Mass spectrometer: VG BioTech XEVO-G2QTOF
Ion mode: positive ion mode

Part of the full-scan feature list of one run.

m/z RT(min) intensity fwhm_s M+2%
130.050 8.52 1.8e2 5 -
270.654 8.52 1.3e2 3 -
412.210 8.53 2.0e2 3 -
452.246 8.53 3.1e2 4 -
436.262 8.53 1.6e2 3 -
492.277 8.53 1.6e2 3 -
195.174 8.53 1.4e2 3 -
195.993 8.53 1.3e2 3 -
213.148 8.54 3.8e2 5 -
492.266 8.54 1.7e2 2 -
455.279 8.55 3.9e2 2 -
267.172 8.55 4.0e2 2 -
437.273 8.55 2.2e2 3 -
268.179 8.55 1.4e2 3 -
110.021 8.56 2.0e2 1 -
190.958 8.56 1.4e2 7 -
147.929 8.56 1.2e2 6 -
470.288 8.57 2.6e2 5 -
165.982 8.57 1.4e2 3 -
149.930 8.57 1.3e2 4 -
142.122 8.57 2.3e2 7 -
131.534 8.57 1.3e2 2 -
94.044 8.58 1.7e2 4 -
353.264 8.58 2.6e2 2 -
90.503 8.59 2.8e2 2 -
153.127 8.59 1.5e2 2 -
188.957 8.59 1.9e2 3 -
156.989 8.59 1.6e2 5 -
223.985 8.60 2.1e2 1 -
102.034 8.60 1.6e2 1 -
128.106 8.60 1.5e2 1 -
280.238 8.60 1.3e2 4 -
655.287 8.60 1.2e2 4 -
281.252 8.60 2.2e2 4 -
139.986 8.61 4.1e2 5 -
158.000 8.61 2.8e2 3 -
506.335 8.61 1.9e2 3 -
186.984 8.61 1.7e2 2 -
211.169 8.61 1.4e2 1 -
169.085 8.61 3.0e2 5 -
186.981 8.61 2.3e2 5 -
506.324 8.61 2.0e2 5 -
284.910 8.62 1.4e2 4 -
112.518 8.64 1.8e2 5 -
507.210 8.64 1.6e2 2 -
279.231 8.65 3.8e2 4 -
293.217 8.65 2.5e2 4 -
156.992 8.65 2.0e2 9 -
140.995 8.65 1.7e2 6 -
335.199 8.65 1.2e2 3 -
469.257 8.65 6.0e2 6 -
158.004 8.65 3.2e2 1 -
293.211 8.65 2.1e2 3 -
130.007 8.66 1.7e2 5 -
224.159 8.66 2.8e2 5 -
142.118 8.66 2.1e2 2 -
113.018 8.66 1.9e2 6 -
438.279 8.66 1.7e2 1 -
514.324 8.66 1.4e2 5 -
190.954 8.66 1.3e2 4 -
500.350 8.67 2.2e2 2 -
507.219 8.67 2.1e2 2 -
143.958 8.67 1.3e2 5 -
188.956 8.67 2.4e2 2 -
493.241 8.67 2.3e2 2 -
151.029 8.67 1.6e2 2 -
163.044 8.67 1.5e2 2 -
514.312 8.68 2.8e2 4 -
493.225 8.68 2.2e2 3 -
470.262 8.68 1.7e2 1 -
141.982 8.68 1.5e2 1 -
199.168 8.68 1.3e2 5 -
223.989 8.68 1.8e2 5 -
158.008 8.68 1.4e2 2 -
227.197 8.69 1.5e2 2 -
472.303 8.69 8.1e2 3 -
500.333 8.69 4.0e2 2 -
279.236 8.69 1.8e2 2 -
518.323 8.70 5.6e2 4 -
91.503 8.70 2.2e2 2 -
267.613 8.70 1.5e2 2 -
493.235 8.70 5.3e2 3 -
142.122 8.71 3.2e2 7 -
110.018 8.71 1.8e2 4 -
281.253 8.71 1.4e2 2 -
151.034 8.71 1.3e2 7 -
244.226 8.71 9.0e2 4 -
473.309 8.71 2.5e2 4 -
455.284 8.71 1.4e2 3 -
90.510 8.71 1.2e2 2 -
141.982 8.72 2.5e2 2 -
142.119 8.73 1.7e2 2 -
486.322 8.73 1.4e2 5 -
147.930 8.73 1.3e2 1 -
281.245 8.73 1.2e2 2 -
501.333 8.74 2.2e2 2 -
156.990 8.74 2.1e2 3 -
253.215 8.74 1.4e2 1 -
190.957 8.74 1.3e2 3 -
473.303 8.74 1.3e2 2 -
